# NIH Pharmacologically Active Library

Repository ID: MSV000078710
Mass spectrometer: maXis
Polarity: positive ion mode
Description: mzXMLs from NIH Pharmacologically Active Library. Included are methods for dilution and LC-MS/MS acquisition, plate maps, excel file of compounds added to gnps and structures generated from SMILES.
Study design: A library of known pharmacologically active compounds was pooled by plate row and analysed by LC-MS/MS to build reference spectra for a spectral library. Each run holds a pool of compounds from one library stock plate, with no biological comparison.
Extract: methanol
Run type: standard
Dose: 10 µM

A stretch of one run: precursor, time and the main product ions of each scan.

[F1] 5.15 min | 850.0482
++++ [over 50%]: [808.0013]
+++ [15 to 50%]: [153.9852 / 337.9566 / 341.9491 / 591.9993 / 611.7200 / 675.9884 / 809.0009]
++ [4 to 15%]: [175.9893 / 266.1663 / 339.9426 / 356.1678 / 456.9637 / 472.9433 / 511.2186 / 525.7430 / 543.9745 / 606.8171 / 620.3796 / 653.1118 / 694.0038 / 761.7797]

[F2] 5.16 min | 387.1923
++++ [over 50%]: [175.0169]
+++ [15 to 50%]: [96.9924 / 124.9897 / 128.0589 / 135.1199 / 147.1196 / 149.0262 / 151.0187 / 176.0183 / 184.1155 / 193.0413 / 202.1047 / 215.0495 / 227.0415 / 231.0869 / 275.0650 / 277.0689 / 297.2102 / 316.2468 / 317.8663 / 362.2635]
++ [4 to 15%]: [148.9274]

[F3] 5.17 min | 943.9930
++++ [over 50%]: [943.9962]
+++ [15 to 50%]: [226.9576 / 229.1517 / 257.0406 / 261.0125 / 266.8552 / 285.1174 / 286.9687 / 294.9431 / 309.2498 / 316.0381 / 316.9729 / 332.9845 / 437.2013 / 442.7955 / 454.2816 / 566.9581 / 593.0024 / 688.8779 / 775.8804 / 789.2706 / 801.0226]

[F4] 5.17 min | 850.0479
++++ [over 50%]: [807.9966]
+++ [15 to 50%]: [136.0725 / 166.0247 / 171.0865 / 175.9920 / 246.8123 / 257.9604 / 291.9395 / 339.9280 / 359.9490 / 375.1653 / 428.8807 / 437.1990 / 523.9512 / 543.9662 / 545.6006 / 595.0397 / 635.9881 / 675.9769 / 677.9517 / 731.5980 / 809.0011]

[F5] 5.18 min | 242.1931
++++ [over 50%]: [171.1007 / 242.1898]
+++ [15 to 50%]: [47.9596 / 56.0397 / 101.9506 / 112.0818 / 115.9796 / 120.0464 / 125.0631 / 129.0700 / 133.1239 / 153.0728 / 154.0717 / 162.9336 / 170.1091 / 171.1282 / 184.1155 / 185.1161 / 210.9828 / 227.9151 / 229.0764]
++ [4 to 15%]: [133.9657]

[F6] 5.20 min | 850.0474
++++ [over 50%]: [437.1917]
+++ [15 to 50%]: [438.1966 / 808.0014]
++ [4 to 15%]: [303.1221 / 439.1961 / 675.9861 / 808.9871 / 809.0109]

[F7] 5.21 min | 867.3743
++++ [over 50%]: [453.1676]
+++ [15 to 50%]: [454.1774]
++ [4 to 15%]: [188.0878 / 301.8744 / 367.8690 / 369.9639 / 389.2660 / 433.8039 / 437.1839 / 439.9189 / 448.8892 / 453.4803 / 453.7306 / 454.1120 / 454.2393 / 455.1689 / 456.1495 / 456.1790 / 456.9241 / 463.7821 / 501.2821 / 513.2731]

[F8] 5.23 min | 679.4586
++++ [over 50%]: [437.1886 / 679.4565]
+++ [15 to 50%]: [63.0809 / 164.9724 / 181.0150 / 217.0740 / 233.0760 / 258.8787 / 261.1991 / 321.7211 / 353.0759 / 368.8468 / 388.1005 / 392.9579 / 399.1487 / 424.2727 / 438.1925 / 469.0820 / 659.0512 / 677.4620]
++ [4 to 15%]: [292.0076 / 386.0448]

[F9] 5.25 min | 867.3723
++++ [over 50%]: [453.1630]
+++ [15 to 50%]: [454.1701 / 455.1658]
++ [4 to 15%]: [180.2231 / 194.1878 / 259.9492 / 325.6705 / 364.9847 / 369.1984 / 394.6953 / 437.1859 / 438.1505 / 454.2517 / 457.7495 / 461.0171 / 474.8454 / 480.8188 / 546.5026 / 555.8384 / 557.6511 / 636.1234 / 663.3549]

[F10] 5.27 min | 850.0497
++++ [over 50%]: [437.1926 / 807.9941]
+++ [15 to 50%]: [191.0389 / 243.2389 / 263.1520 / 322.9216 / 357.8601 / 367.0981 / 398.0996 / 415.2813 / 435.7542 / 438.1903 / 441.9856 / 467.1742 / 523.9814 / 543.9724 / 593.0495 / 675.9760 / 695.9811 / 754.2132 / 809.0085]
++ [4 to 15%]: [578.1207]

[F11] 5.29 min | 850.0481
++++ [over 50%]: [808.0037]
+++ [15 to 50%]: [68.0125 / 124.8918 / 220.9295 / 227.9241 / 232.9180 / 245.8034 / 451.8584 / 453.1667 / 496.9690 / 503.7627 / 519.9454 / 559.4482 / 587.1863 / 628.3619 / 639.1744 / 657.1315 / 675.9713 / 696.0015 / 723.1708 / 761.2864 / 807.3215]

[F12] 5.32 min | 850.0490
++++ [over 50%]: [808.0038]
+++ [15 to 50%]: [171.0033 / 175.8547 / 199.1869 / 216.9831 / 242.9658 / 291.1548 / 301.1555 / 337.9458 / 371.8381 / 372.9904 / 412.9768 / 431.9321 / 438.1965 / 451.9472 / 463.2935 / 520.7626 / 523.9376 / 525.6382 / 655.9585 / 675.9680 / 809.0038]

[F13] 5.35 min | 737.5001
++++ [over 50%]: [737.4979]
+++ [15 to 50%]: [230.1048 / 240.9289 / 268.1346 / 336.0606 / 340.7286 / 360.0360 / 462.8354 / 508.9715 / 510.9716 / 529.1854 / 537.7770 / 663.3400]
++ [4 to 15%]: [205.1181 / 213.0753 / 218.7782 / 325.2650 / 341.2211 / 356.0704 / 371.1708 / 477.0037 / 676.9625]

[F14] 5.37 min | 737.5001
++++ [over 50%]: [737.4958]
++ [4 to 15%]: [128.9547 / 169.1061 / 289.1646 / 291.1886 / 292.1676 / 391.8857 / 437.2098 / 444.8461 / 451.8967 / 490.2612 / 495.7675 / 509.2994 / 622.9904 / 627.3049 / 655.0008 / 659.1332 / 662.4229 / 680.2756 / 682.2289 / 684.9244 / 735.7603]

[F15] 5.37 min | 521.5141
++++ [over 50%]: [146.9232 / 150.9723 / 185.0079 / 187.1037 / 207.0009 / 226.9367 / 247.1252 / 254.0278 / 279.9356 / 282.8737 / 294.9638 / 314.8435 / 369.8989 / 386.4674 / 395.4832 / 421.1344 / 453.9552 / 519.2968]
+++ [15 to 50%]: [125.0343 / 287.0161 / 326.8967 / 395.1033]

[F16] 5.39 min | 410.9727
++++ [over 50%]: [124.0081 / 256.0715 / 410.9751]
+++ [15 to 50%]: [116.9655 / 124.0236 / 132.0513 / 157.0356 / 198.0677 / 232.2320 / 251.0276 / 269.0424 / 277.0193 / 277.9078 / 300.1856 / 317.9374 / 323.2185 / 338.9673 / 361.7221 / 369.1297 / 374.1405 / 376.3188 / 396.9650]

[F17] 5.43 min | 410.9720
++++ [over 50%]: [410.9721]
+++ [15 to 50%]: [83.1003 / 119.0888 / 150.0297 / 184.9131 / 189.0771 / 213.0535 / 217.0931 / 245.0833 / 256.0699 / 260.1104 / 261.1122 / 277.9062 / 299.0488 / 299.1073 / 352.0949 / 368.0880 / 396.0927]
++ [4 to 15%]: [135.0523 / 157.0281 / 184.0534 / 369.1181]

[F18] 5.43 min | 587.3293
++++ [over 50%]: [130.0542 / 137.0827 / 223.0982 / 403.2496]
+++ [15 to 50%]: [70.0714 / 100.0982 / 119.0454 / 122.0632 / 129.0473 / 132.0719 / 145.0430 / 151.0211 / 153.1516 / 157.0306 / 158.9619 / 163.0352 / 222.0821 / 225.0755 / 264.2120 / 299.2036 / 496.2902 / 518.0092]

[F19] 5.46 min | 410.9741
++++ [over 50%]: [109.0265 / 149.1339 / 395.9432 / 410.9717]
+++ [15 to 50%]: [122.0961 / 126.0086 / 133.0687 / 150.1443 / 185.0510 / 202.1132 / 209.0186 / 218.2484 / 226.0528 / 235.9622 / 241.0553 / 248.9398 / 250.0873 / 277.9044 / 331.1890 / 338.9617 / 366.9378 / 378.9370]

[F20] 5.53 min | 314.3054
++++ [over 50%]: [118.9347 / 124.9964 / 142.1403 / 146.1148 / 207.0209]
+++ [15 to 50%]: [135.0737 / 145.0499 / 160.9808 / 166.0478 / 178.0681 / 181.1194 / 182.0984 / 184.1129 / 185.1243 / 189.0799 / 215.0846 / 223.0616 / 227.1556 / 249.9836 / 260.0681 / 260.7104 / 272.2403]

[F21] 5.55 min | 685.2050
++++ [over 50%]: [354.0983]
+++ [15 to 50%]: [355.1017 / 356.0992 / 357.0957]
++ [4 to 15%]: [108.0996 / 157.9498 / 157.9673 / 175.9959 / 203.0935 / 209.8483 / 299.0377 / 362.8246 / 372.1145 / 382.0819 / 413.2680 / 487.8358 / 508.2577 / 513.1061 / 544.9360 / 598.7305 / 600.9337 / 614.4060]

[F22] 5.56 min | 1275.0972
++++ [over 50%]: [354.0970 / 356.0877 / 943.9838]
+++ [15 to 50%]: [138.8752 / 146.9763 / 169.0361 / 177.9858 / 228.0654 / 350.9586 / 353.1394 / 355.1001 / 356.1389 / 357.0888 / 714.6166 / 753.2025 / 825.0731 / 922.8054 / 928.5156 / 944.1924 / 944.9766 / 945.9905 / 995.3264]

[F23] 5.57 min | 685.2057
++++ [over 50%]: [354.0948]
+++ [15 to 50%]: [355.0910 / 356.0965]
++ [4 to 15%]: [156.9534 / 266.1796 / 284.9227 / 298.0275 / 299.0146 / 300.0307 / 300.1169 / 309.0575 / 339.0738 / 351.1676 / 354.1614 / 357.0905 / 435.2063 / 445.1316 / 452.0490 / 486.7553 / 496.8627 / 579.1026 / 629.4303]

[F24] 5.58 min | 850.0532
++++ [over 50%]: [675.9822 / 807.9848 / 809.0023]
+++ [15 to 50%]: [173.9911 / 209.9897 / 228.9711 / 230.2921 / 236.9602 / 281.0423 / 411.9300 / 431.9737 / 470.0699 / 482.9250 / 488.3065 / 516.2942 / 538.1141 / 556.7590 / 587.4808 / 635.9614 / 676.9575 / 693.9495 / 810.0099]

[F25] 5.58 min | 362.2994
++++ [over 50%]: [102.0926 / 103.0967 / 283.2608 / 340.3232]
+++ [15 to 50%]: [99.0457 / 123.1170 / 128.1041 / 145.0564 / 149.0150 / 162.9185 / 165.1029 / 204.8104 / 211.0119 / 217.8783 / 222.1234 / 222.9072 / 229.0855 / 241.9092 / 280.8688 / 283.7614 / 302.1876 / 341.3245]

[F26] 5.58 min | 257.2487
++++ [over 50%]: [171.1052]
+++ [15 to 50%]: [133.0666 / 148.1174 / 156.0789 / 184.1109 / 198.1267 / 215.1810 / 216.9422]
++ [4 to 15%]: [100.8624 / 112.1283 / 129.0633 / 141.0580 / 153.1690 / 170.0954 / 172.1191 / 176.0555 / 180.0790 / 181.0177 / 185.1133 / 186.1168 / 223.9960 / 240.1788]

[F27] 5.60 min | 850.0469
++++ [over 50%]: [808.0018]
+++ [15 to 50%]: [175.9920 / 178.0841 / 222.9606 / 254.9835 / 281.0555 / 411.9461 / 479.7461 / 530.8990 / 543.9377 / 560.7483 / 563.9434 / 588.7645 / 655.2350 / 663.2375 / 675.9710 / 676.0026 / 696.0009 / 700.5712 / 808.6567 / 809.0123 / 811.0073]

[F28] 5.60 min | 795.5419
++++ [over 50%]: [795.5431]
+++ [15 to 50%]: [171.0528 / 241.0741 / 283.1582 / 283.6943 / 300.9034 / 323.1721 / 416.8160 / 417.1858 / 468.8493 / 647.7571 / 668.8259 / 671.8301]
++ [4 to 15%]: [184.1102 / 209.1512 / 248.0082 / 343.1318 / 374.0406 / 383.0825 / 419.9955 / 616.0698 / 630.0594]

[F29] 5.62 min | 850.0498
++++ [over 50%]: [808.0093]
+++ [15 to 50%]: [113.0490 / 288.0080 / 347.9819 / 414.4826 / 443.7802 / 563.9716 / 675.9871 / 811.0352]
++ [4 to 15%]: [374.9498 / 438.1797 / 480.5832 / 515.9682 / 537.8829 / 574.1556 / 583.9752 / 590.7410 / 602.8524 / 624.1977 / 696.0021 / 808.9769 / 818.2438]

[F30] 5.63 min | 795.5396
++++ [over 50%]: [795.5488]
+++ [15 to 50%]: [179.0920 / 235.0704 / 282.8734 / 370.0594 / 416.7873 / 609.3546 / 787.9794]
++ [4 to 15%]: [226.8976 / 337.1266 / 351.3426 / 397.8216 / 432.2878 / 438.1880 / 462.4156 / 475.2228 / 508.0062 / 563.2014 / 621.4261 / 635.0246 / 681.2566 / 704.2209]
